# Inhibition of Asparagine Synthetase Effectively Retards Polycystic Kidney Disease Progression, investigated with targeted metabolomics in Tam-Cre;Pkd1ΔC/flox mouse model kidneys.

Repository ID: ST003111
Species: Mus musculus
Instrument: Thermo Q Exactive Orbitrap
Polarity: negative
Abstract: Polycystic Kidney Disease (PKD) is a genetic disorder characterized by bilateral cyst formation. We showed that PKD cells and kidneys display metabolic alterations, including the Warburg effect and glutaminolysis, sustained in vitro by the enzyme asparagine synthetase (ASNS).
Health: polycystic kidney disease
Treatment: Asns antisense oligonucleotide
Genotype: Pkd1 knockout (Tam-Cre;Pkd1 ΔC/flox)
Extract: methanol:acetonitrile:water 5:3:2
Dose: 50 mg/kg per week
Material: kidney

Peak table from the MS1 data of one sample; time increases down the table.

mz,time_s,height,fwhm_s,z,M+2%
389.237,126,6.7e4,2,-,-
387.275,126,6.6e4,8,-,-
638.367,126,6.1e4,4,-,-
285.083,126,5.2e4,3,-,-
311.117,126,2.6e5,9,-,-
640.292,126,2.4e5,3,-,-
806.498,126,2.0e5,5,1,-
245.121,126,1.4e5,1,-,-
585.352,126,1.0e5,4,-,-
365.202,126,9.7e4,3,-,-
335.223,126,6.6e4,2,-,-
301.202,126,6.6e4,7,-,-
201.077,126,6.2e4,2,-,-
373.223,126,5.7e4,2,-,-
357.247,127,2.5e5,11,-,-
395.244,127,1.9e5,2,-,-
419.283,127,1.9e5,9,-,-
839.564,127,1.2e5,6,-,-
177.092,127,7.8e4,1,-,-
531.333,127,7.2e4,1,-,-
383.244,127,7.1e4,2,-,-
840.534,127,5.3e4,4,-,-
511.359,127,5.3e4,2,-,-
813.540,127,7.3e4,5,-,-
741.527,127,6.7e4,5,-,-
333.207,127,6.7e4,2,-,-
390.294,127,6.3e4,5,-,-
251.060,127,3.6e5,2,-,-
195.139,127,2.0e5,1,-,-
384.258,127,1.8e5,1,1,-
315.197,127,1.2e5,1,-,-
339.236,127,1.1e5,6,-,-
136.863,127,7.7e4,2,-,-
366.164,127,3.3e5,11,-,-
169.123,127,2.7e5,2,-,-
421.263,127,1.4e5,11,-,-
786.508,127,1.4e5,12,-,-
815.564,127,1.1e5,13,-,-
373.045,127,1.1e5,2,-,-
430.182,127,8.6e4,2,-,-
